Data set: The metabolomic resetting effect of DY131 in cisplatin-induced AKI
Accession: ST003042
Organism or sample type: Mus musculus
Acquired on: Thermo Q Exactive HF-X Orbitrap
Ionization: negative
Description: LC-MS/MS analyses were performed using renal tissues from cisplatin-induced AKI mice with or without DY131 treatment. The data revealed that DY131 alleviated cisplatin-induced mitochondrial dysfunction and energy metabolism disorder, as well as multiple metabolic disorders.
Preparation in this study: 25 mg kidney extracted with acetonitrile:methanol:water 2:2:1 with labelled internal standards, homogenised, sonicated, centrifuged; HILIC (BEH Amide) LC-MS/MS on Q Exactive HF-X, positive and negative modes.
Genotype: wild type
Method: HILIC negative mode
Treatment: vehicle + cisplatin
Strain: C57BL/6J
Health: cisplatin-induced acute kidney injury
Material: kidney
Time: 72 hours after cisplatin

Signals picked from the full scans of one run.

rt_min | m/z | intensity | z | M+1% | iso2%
0.28 | 230.529 | 4.0e5 | - | - | -
0.38 | 210.994 | 2.5e6 | - | - | -
0.39 | 204.981 | 2.4e6 | - | - | -
0.41 | 228.871 | 2.8e6 | - | - | -
0.41 | 226.874 | 2.7e6 | - | - | -
0.42 | 172.990 | 3.9e8 | 1 | 6 | 4
0.42 | 187.006 | 3.0e8 | 1 | 8 | 5
0.42 | 465.304 | 1.0e8 | 1 | 29 | -
0.42 | 93.033 | 1.8e7 | 1 | 6 | -
0.42 | 107.049 | 9.5e6 | 1 | 8 | -
0.42 | 293.178 | 2.9e6 | - | - | -
0.42 | 201.022 | 3.6e5 | - | - | -
0.44 | 239.996 | 3.7e6 | - | - | -
0.46 | 339.199 | 9.3e6 | - | - | -
0.46 | 233.012 | 2.1e6 | - | - | -
0.47 | 212.001 | 1.2e9 | 1 | 8 | 4
0.47 | 325.183 | 1.2e7 | - | - | -
0.47 | 311.168 | 1.0e7 | - | - | -
0.47 | 79.956 | 5.4e6 | - | - | -
0.47 | 132.044 | 3.4e6 | - | - | -
0.47 | 425.011 | 2.7e6 | - | - | -
0.47 | 80.964 | 2.0e6 | - | - | -
0.47 | 291.959 | 1.9e6 | - | - | -
0.49 | 119.975 | 7.9e6 | - | - | -
0.49 | 297.152 | 3.3e6 | - | - | -
0.50 | 217.016 | 1.4e7 | - | - | -
0.50 | 251.095 | 8.2e6 | - | - | -
0.50 | 114.935 | 2.2e6 | - | - | -
0.52 | 116.906 | 7.2e7 | - | - | -
0.52 | 118.903 | 7.0e7 | - | - | -
0.52 | 120.900 | 2.5e7 | - | - | -
0.52 | 160.896 | 3.3e6 | - | - | -
0.52 | 162.893 | 3.1e6 | - | - | -
0.52 | 122.897 | 2.9e6 | - | - | -
0.52 | 699.519 | 1.0e6 | - | - | -
0.52 | 725.536 | 7.3e5 | - | - | -
0.52 | 677.535 | 7.1e5 | - | - | -
0.52 | 796.632 | 4.7e5 | - | - | -
0.53 | 300.987 | 9.9e5 | - | - | -
0.53 | 247.028 | 7.9e5 | - | - | -
0.53 | 196.975 | 7.9e5 | - | - | -
0.53 | 188.985 | 6.8e5 | - | - | -
0.55 | 135.970 | 2.3e6 | - | - | -
0.55 | 134.046 | 4.9e5 | - | - | -
0.55 | 288.054 | 3.0e5 | - | - | -
0.58 | 432.278 | 8.8e6 | - | - | -
0.58 | 99.019 | 4.6e5 | - | - | -
0.59 | 153.981 | 8.4e6 | - | - | -
0.59 | 239.996 | 3.0e6 | - | - | -
0.59 | 227.996 | 2.8e6 | - | - | -
0.59 | 258.007 | 1.8e6 | - | - | -
0.59 | 208.975 | 1.4e6 | - | - | -
0.59 | 220.917 | 1.2e6 | - | - | -
0.59 | 206.971 | 1.0e6 | - | - | -
0.59 | 80.964 | 5.4e5 | - | - | -
0.61 | 865.501 | 8.6e7 | 1 | 54 | 21
0.61 | 110.975 | 4.0e7 | - | - | -
0.61 | 386.237 | 1.5e7 | 1 | 21 | -
0.61 | 388.251 | 1.3e7 | 1 | 23 | -
0.61 | 841.500 | 9.7e6 | - | - | -
0.61 | 839.486 | 3.4e6 | - | - | -
0.61 | 408.221 | 2.4e6 | - | - | -
0.61 | 222.933 | 1.9e6 | - | - | -
0.61 | 390.268 | 1.7e6 | - | - | -
0.61 | 171.011 | 1.5e6 | - | - | -
0.61 | 243.991 | 7.5e5 | - | - | -
0.61 | 105.018 | 3.0e5 | - | - | -
0.62 | 817.502 | 4.1e7 | 1 | 51 | -
0.62 | 769.500 | 2.6e7 | 1 | 43 | -
0.62 | 771.515 | 2.4e7 | 1 | 43 | -
0.62 | 819.516 | 2.3e7 | 1 | 47 | -
0.62 | 773.532 | 1.2e7 | - | - | -
0.62 | 249.007 | 1.0e7 | - | - | -
0.62 | 793.500 | 9.4e6 | 1 | 40 | -
0.62 | 776.496 | 8.4e6 | 1 | 48 | -
0.62 | 360.220 | 6.4e6 | - | - | -
0.62 | 358.205 | 5.9e6 | - | - | -
0.62 | 795.514 | 5.1e6 | - | - | -
0.62 | 362.236 | 4.8e6 | - | - | -
0.62 | 778.510 | 3.3e6 | - | - | -
0.62 | 182.045 | 2.2e6 | - | - | -
0.62 | 224.930 | 1.8e6 | - | - | -
0.62 | 236.059 | 9.0e5 | - | - | -
0.62 | 200.885 | 7.0e5 | - | - | -
0.64 | 279.232 | 1.5e8 | 1 | 20 | -
0.64 | 281.248 | 1.4e8 | 1 | 20 | -
0.64 | 255.232 | 1.0e8 | 1 | 16 | -
0.64 | 303.232 | 5.2e7 | 1 | 22 | -
0.64 | 327.232 | 4.8e7 | 1 | 24 | -
0.64 | 283.264 | 3.6e7 | 1 | 19 | -
0.64 | 747.515 | 3.4e7 | 1 | 47 | -
0.64 | 253.217 | 2.2e7 | 1 | 18 | -
0.64 | 745.500 | 7.6e6 | 1 | 50 | -
0.64 | 301.217 | 7.5e6 | - | - | -
0.64 | 329.248 | 7.0e6 | - | - | -
0.64 | 305.248 | 6.2e6 | - | - | -
0.64 | 309.280 | 5.8e6 | 1 | 23 | -
0.64 | 307.264 | 5.4e6 | - | - | -
0.64 | 227.201 | 5.1e6 | - | - | -
0.64 | 331.263 | 4.2e6 | - | - | -
